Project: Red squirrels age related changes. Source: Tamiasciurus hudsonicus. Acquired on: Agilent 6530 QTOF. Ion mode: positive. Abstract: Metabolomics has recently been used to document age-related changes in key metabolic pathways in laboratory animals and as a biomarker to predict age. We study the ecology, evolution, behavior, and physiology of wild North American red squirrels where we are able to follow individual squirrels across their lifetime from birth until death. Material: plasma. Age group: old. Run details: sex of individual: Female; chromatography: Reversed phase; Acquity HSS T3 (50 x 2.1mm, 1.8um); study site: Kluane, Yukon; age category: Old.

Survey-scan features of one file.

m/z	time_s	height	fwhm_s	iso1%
273.184	1071	4.8e3	5	26
233.189	1071	4.1e3	3	-
336.226	1071	3.9e3	11	-
333.205	1072	6.8e3	8	-
357.205	1072	2.6e4	8	21
389.228	1073	6.4e3	19	-
405.226	1074	7.3e3	10	31
349.223	1074	4.6e3	9	-
235.169	1075	4.1e3	13	-
275.163	1075	5.6e3	4	-
353.230	1076	6.3e3	7	-
572.298	1077	2.5e4	4	29
294.635	1077	2.1e4	5	-
295.144	1077	7.2e3	3	-
516.326	1077	6.2e3	8	38
302.621	1077	5.7e3	5	-
379.214	1077	4.3e3	9	-
291.159	1079	1.7e4	5	18
269.177	1079	7.8e3	7	21
403.214	1079	4.6e3	6	29
373.203	1079	1.2e4	10	29
344.227	1079	5.1e3	5	-
529.315	1081	1.5e4	5	35
405.226	1081	7.4e3	11	-
518.339	1081	5.2e3	5	-
536.352	1081	4.1e3	6	47
508.269	1082	6.4e3	5	32
435.285	1082	6.1e3	3	34
815.085	1082	1.3e4	5	78
815.335	1082	1.2e4	6	50
409.259	1082	7.2e3	5	33
814.836	1082	6.6e3	5	-
479.335	1082	5.4e3	5	34
519.332	1083	8.2e3	5	34
368.277	1083	4.0e3	4	-
425.252	1084	5.1e3	6	-
319.222	1084	4.5e3	8	-
363.218	1084	4.4e3	11	-
294.635	1085	2.4e4	5	-
733.137	1085	4.5e3	5	35
302.621	1086	6.1e3	5	-
307.190	1086	4.2e3	7	-
280.189	1086	4.1e3	5	-
351.216	1087	1.6e4	10	24
311.219	1087	5.6e3	7	25
231.136	1087	5.3e3	7	-
361.230	1087	4.2e3	7	-
261.181	1087	4.2e3	5	-
303.229	1088	4.9e3	8	-
344.279	1088	3.9e3	5	-
267.158	1089	1.5e4	5	15
333.207	1089	1.2e4	10	23
227.165	1089	6.7e3	5	-
239.162	1089	2.6e4	5	15
241.180	1089	3.8e3	5	-
574.312	1090	1.2e4	6	30
295.643	1090	1.2e4	6	32
235.136	1090	6.9e3	4	-
309.204	1090	2.4e4	6	22
441.282	1090	6.7e3	8	-
269.208	1090	6.7e3	6	26
353.230	1091	6.5e3	12	23
158.998	1093	1.1e4	331	-
299.201	1093	5.6e3	8	-
387.215	1093	5.2e3	20	32
331.223	1093	4.6e3	8	-
510.284	1095	5.8e3	6	30
345.236	1095	4.0e3	4	-
297.186	1095	2.4e4	5	22
355.190	1095	2.0e4	5	23
113.964	1095	3.8e3	289	-
315.197	1096	4.7e3	12	26
343.224	1097	6.5e3	6	28
259.135	1097	4.0e3	4	-
335.222	1098	2.6e4	6	23
289.215	1098	1.3e4	6	-
207.602	1098	6.8e3	5	26
271.207	1099	6.1e3	11	30
691.418	1099	3.9e3	5	40
289.142	1099	1.6e4	5	16
518.341	1099	3.8e3	5	-
317.211	1100	2.1e4	13	-
235.134	1100	1.4e4	6	18
149.060	1100	7.1e3	5	-
267.163	1100	4.7e3	5	-
111.117	1100	3.9e3	5	-
239.163	1100	1.6e4	6	17
249.150	1100	4.1e3	6	-
319.227	1101	2.2e4	6	22
409.257	1101	8.7e3	6	-
255.210	1101	6.0e3	4	18
473.213	1101	4.5e3	5	37
389.210	1101	4.4e3	3	-
199.604	1101	4.0e3	4	36
418.263	1102	1.3e4	5	-
421.201	1102	6.4e3	4	25
463.211	1102	4.1e3	4	-
419.255	1102	5.2e3	2	-
373.204	1103	1.0e4	11	29
497.346	1103	3.8e3	4	-
